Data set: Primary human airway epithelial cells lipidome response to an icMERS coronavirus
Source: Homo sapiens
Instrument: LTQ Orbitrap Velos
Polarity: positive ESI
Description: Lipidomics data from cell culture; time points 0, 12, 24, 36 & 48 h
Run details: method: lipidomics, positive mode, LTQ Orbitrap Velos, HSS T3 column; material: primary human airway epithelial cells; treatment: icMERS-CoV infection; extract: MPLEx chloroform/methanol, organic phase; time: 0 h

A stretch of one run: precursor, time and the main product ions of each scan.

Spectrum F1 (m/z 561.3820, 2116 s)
362.0175 13
476.4275 15
487.4349 20
501.3028 17
503.4127 34
516.9041 19
525.5603 13
542.6163 19
543.4682 100
544.4144 26

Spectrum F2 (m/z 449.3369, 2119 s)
361.2645 4
389.2372 25
391.3258 10
392.3248 5
393.2125 9
403.4547 4
413.3467 9
431.3461 100
432.3907 6
433.2030 4

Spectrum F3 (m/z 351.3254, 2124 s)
95.0854 52
109.1010 55
113.0595 45
123.1166 56
137.1322 86
141.0907 50
165.1271 32
183.1376 100
333.3145 48
351.3232 57

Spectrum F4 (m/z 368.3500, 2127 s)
132.0850 6
282.2746 22
298.2934 75
310.2623 28
326.2803 10
326.9774 3
332.2613 5
340.3274 100
350.3206 82
351.2283 11

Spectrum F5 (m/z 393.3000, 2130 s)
113.1424 17
149.0714 26
150.0132 25
151.1286 15
280.1213 29
281.1179 55
335.3300 40
357.3305 14
375.3334 100
376.3347 23

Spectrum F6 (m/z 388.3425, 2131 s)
303.0437 5
316.3036 6
329.0075 5
332.2619 5
346.0694 4
352.8811 10
370.3451 31
371.2176 100
372.0426 4
388.3367 23

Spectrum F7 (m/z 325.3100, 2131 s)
95.0854 38
97.1011 28
109.1010 26
111.1167 14
113.0959 12
121.1010 14
123.1166 15
135.1166 15
307.2991 92
325.3065 100

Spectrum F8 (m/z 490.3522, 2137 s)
151.0965 7
329.1363 15
391.3222 2
432.4833 2
455.2743 20
473.2031 100
473.9905 3

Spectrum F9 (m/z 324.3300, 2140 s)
184.1649 3
212.2385 5
226.2466 5
240.1974 5
254.1742 4
268.3138 4
282.3147 13
289.2979 45
306.2901 4
307.3129 100

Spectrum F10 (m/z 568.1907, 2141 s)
371.0949 31
483.3999 5
507.5286 6
508.5997 5
511.3522 4
519.1702 100
533.4914 7
549.5164 10
550.4353 23
551.4063 18

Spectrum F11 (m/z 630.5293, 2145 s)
364.3383 3
476.5085 13
477.5199 7
518.4736 34
519.4744 100
520.3789 3
545.5631 3
558.5336 2
613.4459 4
614.4399 2

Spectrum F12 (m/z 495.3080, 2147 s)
398.4494 22
435.3174 3
448.4571 100
449.4586 3
476.7881 2
477.4327 8
478.3119 4

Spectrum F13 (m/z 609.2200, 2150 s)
184.0773 17
355.1508 100
524.2435 34
548.5986 12
549.5384 26
551.3555 39
553.5681 16
590.4623 35
591.4846 93
592.4828 27

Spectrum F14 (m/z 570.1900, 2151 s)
371.1296 55
373.1477 22
510.0897 22
511.4397 18
512.4578 23
514.3978 20
521.1418 90
551.3595 21
552.4357 78
553.4546 100

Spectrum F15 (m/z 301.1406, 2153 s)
203.1205 1
240.2313 2
245.0791 1
282.2795 1
282.3162 1
283.3145 1
301.1407 100

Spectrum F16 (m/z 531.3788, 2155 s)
121.8533 8
206.9790 8
264.9142 13
266.1585 7
293.9822 6
377.1863 79
415.8642 7
419.1971 100
433.2478 52
475.2596 40

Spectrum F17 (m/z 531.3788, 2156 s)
385.4477 9
419.3525 8
445.8939 9
471.3366 14
473.4763 17
475.2731 100
476.2765 6
489.5114 7
513.4855 62
514.4115 14

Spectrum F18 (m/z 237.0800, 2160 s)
116.9679 52
134.9784 8
152.9889 2
195.0358 100
237.0828 15

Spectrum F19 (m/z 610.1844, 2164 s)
149.0446 20
221.0838 26
239.0947 16
285.0089 26
286.0092 20
299.0609 18
300.0619 16
355.0694 69
356.0695 100
416.0362 11

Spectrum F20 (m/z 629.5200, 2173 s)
364.3567 4
431.3903 21
461.3647 3
475.4503 7
487.4174 7
517.4449 100
518.3768 6
543.4979 17
599.6501 4
611.5729 4

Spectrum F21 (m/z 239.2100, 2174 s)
124.1659 16
125.1597 5
138.1675 11
139.1039 13
166.1606 11
167.1507 12
182.1701 41
196.2102 11
221.2152 100
222.1779 28

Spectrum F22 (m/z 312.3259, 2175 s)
234.2277 3
238.2018 3
241.1820 2
252.1130 4
267.1322 4
268.1809 2
276.2905 6
294.2193 25
295.1504 5
312.3224 100

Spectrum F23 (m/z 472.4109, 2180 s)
230.1112 6
346.2503 6
387.2642 6
409.4975 6
412.4461 12
414.3156 13
436.2545 9
437.3499 21
454.3054 65
455.3340 100

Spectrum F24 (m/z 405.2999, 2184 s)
85.1216 26
113.0553 62
127.0923 54
247.1201 39
261.1181 84
275.0556 84
279.2610 23
293.1372 20
387.3579 100
388.4111 23

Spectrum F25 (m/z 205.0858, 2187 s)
105.1423 9
121.0755 7
145.0235 12
146.9939 24
149.0705 100
163.0813 33
164.0613 18
177.1507 9
187.1225 62
188.1142 18

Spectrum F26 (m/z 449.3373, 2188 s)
123.1429 6
349.2608 5
375.2482 5
389.2898 13
391.3397 10
393.4340 8
413.4374 11
431.3725 100
432.3141 8
433.1865 10

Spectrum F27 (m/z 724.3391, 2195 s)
625.6216 12
626.5704 7
629.4474 8
630.6168 100
639.1759 8
666.6650 7
681.3743 6
705.9066 20
706.6279 27
707.5891 16

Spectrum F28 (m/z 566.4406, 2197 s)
369.3076 80
481.2630 14
503.0628 11
506.5056 19
508.5368 17
511.1996 62
530.5255 18
531.4639 26
548.4054 83
549.4669 100

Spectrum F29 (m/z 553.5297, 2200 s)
317.2680 14
433.1895 16
469.1497 15
493.2849 26
494.4425 14
495.4679 39
507.5548 12
517.5402 18
535.3235 100
536.3777 58

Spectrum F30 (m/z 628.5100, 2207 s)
431.3818 37
461.4369 7
475.4897 57
487.4537 11
500.4451 6
517.4731 100
543.5161 32
557.5759 9
610.5797 7
614.5372 7

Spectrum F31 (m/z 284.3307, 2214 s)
202.1736 13
223.2846 15
224.2625 24
225.1187 12
226.2703 17
248.2422 17
249.3156 16
256.2206 9
266.2419 100
267.1555 87

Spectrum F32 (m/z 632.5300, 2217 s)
432.4250 8
433.4542 14
434.4022 9
477.5704 7
518.4670 21
519.4725 72
520.4897 100
546.5234 18
614.5532 7
632.5325 27

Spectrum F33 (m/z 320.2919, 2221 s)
123.1165 19
180.1825 25
235.9905 17
260.1719 18
261.2240 16
263.1892 17
274.1944 15
301.2772 28
302.2427 100
303.3329 34

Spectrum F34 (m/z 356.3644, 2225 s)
103.1201 7
184.1937 14
212.2425 11
284.3224 14
297.2061 7
300.3363 31
314.3260 10
321.3127 6
338.3538 100
339.3529 40

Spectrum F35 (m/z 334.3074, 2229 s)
97.0885 9
113.1374 6
149.0238 8
208.0567 6
250.1523 7
274.0311 11
276.7760 9
316.2811 100
317.1114 21
327.7451 8

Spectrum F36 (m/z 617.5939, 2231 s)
320.2923 95
399.3030 29
505.6161 26
557.1636 67
558.2252 21
559.4357 40
581.8189 28
599.4729 100
600.4832 67
609.1802 33

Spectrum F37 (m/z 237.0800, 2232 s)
116.9679 86
134.9784 11
152.9890 3
195.0358 100
237.0830 6

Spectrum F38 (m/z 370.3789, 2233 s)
116.9677 20
118.9834 2
159.0142 2
195.0356 100
268.9493 7
285.0092 3
310.9960 6
329.0064 5
353.0432 3
353.3603 8

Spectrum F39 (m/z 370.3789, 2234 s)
129.0073 5
147.0478 5
195.0125 6
241.1948 5
259.1738 27
329.0143 22
335.4119 5
353.3103 51
354.2029 8
355.0984 100

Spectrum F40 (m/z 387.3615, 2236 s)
85.0842 17
193.1713 10
219.1945 14
221.2339 10
233.2452 25
261.2584 11
275.2736 13
287.2970 35
369.3766 100
370.3731 12

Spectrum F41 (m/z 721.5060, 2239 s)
184.1517 30
606.4563 27
623.6126 28
636.3131 27
661.6302 62
663.4449 100
685.5186 36
703.1119 67
703.7363 78
704.6500 59

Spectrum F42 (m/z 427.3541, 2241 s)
211.2483 13
269.1909 85
287.2360 18
309.2888 12
315.2578 18
353.2451 11
367.3348 16
371.2355 38
409.3605 100
410.3143 27

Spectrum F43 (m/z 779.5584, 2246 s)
661.5892 24
681.8910 21
693.9227 18
694.5815 36
719.5072 30
721.5848 92
735.4510 19
743.7186 17
761.6293 100
762.4554 22

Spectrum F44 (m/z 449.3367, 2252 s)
319.2642 5
347.3076 6
389.3438 16
391.3285 13
405.2607 6
407.3518 5
413.3949 8
431.3462 100
432.2486 14
433.1628 6

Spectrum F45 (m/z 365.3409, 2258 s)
95.0854 47
109.1010 77
113.0595 100
123.1166 80
127.0751 31
137.0958 33
137.1322 68
151.1479 59
155.1064 32
365.3377 61

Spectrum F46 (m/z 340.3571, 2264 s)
242.2953 4
270.3334 2
296.3312 5
304.3613 3
310.3804 7
312.3530 100
313.1503 6
322.3922 14

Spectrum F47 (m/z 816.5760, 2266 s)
184.1044 16
631.6959 76
702.7019 21
731.5591 13
757.7545 8
758.6157 9
782.7878 34
798.0654 10
798.6848 100
799.6757 34

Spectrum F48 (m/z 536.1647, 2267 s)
149.0445 50
167.0551 17
221.0839 10
223.0629 10
239.0943 7
281.0504 60
299.0610 100
344.9756 21
359.0276 15
415.0356 44

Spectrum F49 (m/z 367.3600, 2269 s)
97.0808 10
111.0646 14
123.0792 14
125.1199 13
137.0617 11
149.0360 19
191.1353 21
291.3214 10
331.3288 42
349.2879 100

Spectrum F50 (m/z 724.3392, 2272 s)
612.4235 27
625.6575 50
626.5797 36
630.6241 42
661.3361 32
668.4259 62
678.3350 31
705.9846 46
706.7574 100
707.6460 49

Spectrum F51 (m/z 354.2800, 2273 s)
103.0567 100
118.1317 2
175.0757 63
267.0133 2
294.2005 2
310.3082 11
318.3194 3
319.2782 2
336.3379 22
337.3166 40

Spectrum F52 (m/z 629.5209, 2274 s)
363.2751 2
431.3359 19
461.3338 3
475.3982 8
487.4005 2
517.3963 39
543.4601 8
570.3604 1
614.4952 1
629.5199 100

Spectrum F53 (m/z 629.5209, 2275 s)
364.3372 4
431.3549 27
461.3990 8
475.5396 7
487.5029 5
517.4327 100
518.3303 8
543.4383 17
611.5084 11
612.4911 14

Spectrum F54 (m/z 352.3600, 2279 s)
170.1725 10
212.1614 19
226.2702 34
240.2657 21
254.2921 20
268.2573 25
282.3445 33
310.3186 12
334.3664 100
335.2878 30

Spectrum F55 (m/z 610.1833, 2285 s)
149.0445 14
221.0838 25
239.0943 14
281.0505 12
285.0089 30
299.0609 21
355.0692 100
400.9837 9
415.0355 9
418.9943 8

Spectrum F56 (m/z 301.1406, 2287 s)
109.1159 8
135.1625 15
240.2640 25
241.2115 16
245.1934 14
259.2000 10
272.3144 100
282.3197 31
283.2926 48
284.1224 9

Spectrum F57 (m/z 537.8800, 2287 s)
149.0445 20
281.0504 16
299.0609 30
300.0616 20
301.0580 16
322.9139 26
416.0358 14
417.0339 15
419.8516 48
478.8648 100

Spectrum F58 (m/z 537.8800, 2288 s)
281.0348 11
282.0710 9
283.0203 14
477.6560 5
479.0199 5
502.7263 3
504.1053 17
505.1173 38
520.0757 62
521.1675 100

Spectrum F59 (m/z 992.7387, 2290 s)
277.2693 36
295.2370 48
333.2332 25
535.3628 33
627.5758 67
645.6085 100
663.6465 26
811.7869 20
921.8949 21
975.7542 28

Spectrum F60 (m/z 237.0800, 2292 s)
116.9679 51
134.9783 8
152.9889 2
195.0358 100
237.0828 15

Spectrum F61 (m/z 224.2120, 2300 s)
110.0994 28
113.1143 13
124.1160 100
138.1180 69
141.1711 10
152.1368 80
153.0969 10
164.1082 15
167.1498 30
207.2427 11

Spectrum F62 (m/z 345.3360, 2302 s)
93.0542 80
95.0858 62
109.1015 77
123.0408 66
135.1199 67
174.1100 55
177.1626 100
255.0333 64
327.2317 78
333.1559 62

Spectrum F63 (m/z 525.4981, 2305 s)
255.0656 15
425.4681 8
439.9866 11
465.3670 47
467.3464 24
490.3846 13
506.6171 10
507.3774 100
508.2952 47
509.0620 50

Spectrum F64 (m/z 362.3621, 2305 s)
95.0852 70
99.0448 36
109.1014 84
135.0802 39
251.0416 45
315.2499 35
320.8401 43
342.0330 36
344.3302 100
345.3047 38

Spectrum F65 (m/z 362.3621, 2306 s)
177.1826 6
219.1767 5
289.2779 6
292.2549 4
302.2314 8
307.1387 11
317.2396 4
327.3678 10
344.2343 44
345.2470 100

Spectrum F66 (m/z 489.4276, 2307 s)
415.2629 3
429.1857 6
431.4558 4
433.2895 8
445.3181 8
453.3024 5
471.4148 27
472.4356 9
480.9831 6
489.4296 100

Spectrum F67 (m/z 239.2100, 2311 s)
124.0909 17
125.1118 6
138.1488 12
164.1976 9
166.1830 9
167.1473 12
182.2234 38
196.2008 16
221.2366 100
222.2197 28

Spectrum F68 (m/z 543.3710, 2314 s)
431.4725 8
483.3699 20
484.4703 10
485.4809 16
487.4078 18
496.3661 18
508.3353 34
525.4056 100
526.3848 68
527.1813 8

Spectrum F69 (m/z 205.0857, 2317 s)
135.0380 11
143.1621 14
146.8167 13
149.0778 94
162.9406 27
163.8710 26
170.1255 11
177.1756 12
187.1737 81
188.0791 100

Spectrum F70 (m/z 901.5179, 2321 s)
545.1471 10
575.5913 33
641.6795 100
716.8131 11
781.7725 16
841.6801 15
843.8102 17
844.8389 10
883.4718 47
884.3933 33

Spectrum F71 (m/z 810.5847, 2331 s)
184.0366 100
184.8302 6
433.2609 20
485.3073 25
680.4484 5
712.6038 6
725.5139 6
751.6019 15
792.8121 12
793.6193 24

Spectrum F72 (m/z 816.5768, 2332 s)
390.3500 10
631.7103 80
675.6241 17
701.5137 13
731.5609 11
757.6222 12
781.3181 10
782.7478 14
798.6532 100
799.7261 48

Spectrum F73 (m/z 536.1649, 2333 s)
149.0446 49
167.0551 17
221.0840 10
223.0632 11
281.0506 57
299.0611 100
341.0168 8
344.9759 22
359.0278 16
415.0357 45

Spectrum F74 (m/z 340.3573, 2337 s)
74.0448 6
88.0870 2
97.0623 2
240.1957 1
267.2512 9
284.2422 17
295.2391 2
322.3229 17
323.3114 3
340.3554 100

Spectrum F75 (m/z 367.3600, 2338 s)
109.1245 11
111.0933 8
123.0924 11
149.1178 10
191.2475 19
205.1521 9
291.3309 10
309.2928 11
331.3370 44
349.3287 100

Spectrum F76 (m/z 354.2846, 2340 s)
103.0602 100
118.1522 2
175.0931 60
294.3404 10
296.3481 5
298.3321 2
312.3539 19
318.3799 3
337.2858 47

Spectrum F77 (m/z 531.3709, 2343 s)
446.5283 10
471.2458 17
473.4912 32
474.4439 15
475.4530 27
486.9861 16
496.4544 10
512.5159 22
513.4505 100
514.4421 20

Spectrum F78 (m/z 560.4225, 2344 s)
442.0703 18
472.6746 13
473.4217 100
499.1822 24
500.2423 18
502.3032 18
541.5502 28
542.5112 67
543.4709 35
551.7325 16

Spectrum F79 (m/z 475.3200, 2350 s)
306.1324 4
307.1347 3
361.1902 12
362.1952 67
363.1980 96
417.2484 3
418.2574 30
419.2606 100
475.3240 28

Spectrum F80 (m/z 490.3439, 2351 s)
95.0850 62
109.1009 100
123.1164 71
128.9523 46
137.1326 36
151.1482 47
164.9207 54
264.2697 40
371.1624 73
473.4335 62

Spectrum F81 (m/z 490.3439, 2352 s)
371.1518 8
403.3431 15
431.3983 12
433.4358 14
435.4126 9
445.5476 9
447.1385 9
455.4731 9
473.4064 100
474.4278 24

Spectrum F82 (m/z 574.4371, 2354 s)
473.2917 100
474.3981 75
475.3416 83
514.4913 11
516.5058 15
517.3785 11
518.4792 11
555.5624 23
556.4929 35
557.4232 32

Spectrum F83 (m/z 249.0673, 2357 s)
118.0960 27
132.1301 100
165.0774 9
189.1560 8
192.1780 7
193.1458 9
203.2399 10
206.0974 6
207.1431 8
231.2546 34

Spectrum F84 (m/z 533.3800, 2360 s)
459.5219 7
473.4467 87
474.3787 100
475.4147 12
477.4576 5
497.5143 5
514.6636 6
515.5213 28
516.5023 4
524.8668 4

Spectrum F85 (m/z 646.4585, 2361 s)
156.0740 46
174.0962 100
184.1548 4
541.5653 4
548.5948 4
561.1121 3
586.2437 6
628.4644 75
629.4984 19
638.0155 4

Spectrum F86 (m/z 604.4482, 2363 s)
132.0697 100
473.2556 18
519.2433 18
520.0369 10
544.5139 15
545.3610 13
568.7166 12
586.5384 52
587.3471 30
595.6430 13

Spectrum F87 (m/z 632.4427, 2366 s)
142.0381 27
160.0339 60
520.5472 6
527.4498 19
545.3048 11
547.2263 7
572.5087 5
574.4568 5
614.4226 100
615.4281 8

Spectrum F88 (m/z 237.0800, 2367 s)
116.9679 87
134.9784 11
152.9889 3
195.0358 100
237.0831 6

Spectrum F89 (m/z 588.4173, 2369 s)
473.3927 51
474.5219 15
503.4231 25
504.4367 18
527.4907 14
529.2997 32
530.4714 63
545.2976 14
570.4821 100
571.5216 44

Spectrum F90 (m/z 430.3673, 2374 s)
318.9417 34
320.9127 61
341.0244 27
342.0287 100
342.9909 41
345.0824 14
371.1147 13
373.3061 15
412.3069 49
413.2492 70

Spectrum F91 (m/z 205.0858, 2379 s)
135.1094 10
145.0444 9
147.0508 33
148.9589 100
151.1475 14
160.9974 8
162.9422 85
163.8921 16
187.1303 26
188.0759 20

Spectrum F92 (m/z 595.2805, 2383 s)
239.1448 43
322.0680 32
479.3808 2
509.4420 2
535.2931 6
537.3405 4
559.5986 3
576.9076 10
577.6411 31
578.3651 100

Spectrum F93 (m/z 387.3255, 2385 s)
149.0385 3
173.1162 8
201.1333 100
202.0641 5
219.1296 7
289.3611 3
327.1274 4
331.2778 2
369.4043 24
370.3753 8

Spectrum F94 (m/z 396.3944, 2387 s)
151.1073 8
270.2450 9
298.3658 7
336.2630 21
337.1663 7
338.3657 8
350.3876 21
354.1172 9
378.3932 100
379.3897 26

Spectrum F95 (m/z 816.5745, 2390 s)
184.1131 10
435.9638 12
631.7274 56
675.6499 24
696.3278 17
756.3431 23
764.6949 10
782.5366 32
798.6500 100
799.6903 24

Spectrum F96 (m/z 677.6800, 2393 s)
322.3085 4
323.2839 2
338.3258 49
339.3173 100
340.3099 52
659.5162 4

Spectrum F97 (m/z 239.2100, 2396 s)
124.1466 15
138.1494 12
139.1434 11
164.1414 8
166.2044 8
167.1850 9
182.1919 32
196.2190 13
221.2278 100
222.1805 33

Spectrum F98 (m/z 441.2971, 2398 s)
315.1953 69
357.2540 18
381.3405 27
383.2804 43
385.2788 13
399.4031 15
405.3581 14
413.3174 16
423.3962 100
424.4875 24

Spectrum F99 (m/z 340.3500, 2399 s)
97.1086 3
213.2271 3
255.3195 4
269.2885 4
303.3611 4
304.3410 32
305.3526 50
322.3607 59
323.3402 100
324.1522 3

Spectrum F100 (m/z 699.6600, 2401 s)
363.1358 19
505.3901 17
579.5601 34
580.4324 40
601.5535 100
602.6011 45
640.5110 20
681.4778 77
682.5653 83
683.4346 24
